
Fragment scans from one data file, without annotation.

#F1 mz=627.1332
425.086	100
287.053	78
437.086	28
577.133	24
559.128	7
299.057	3
419.076	2
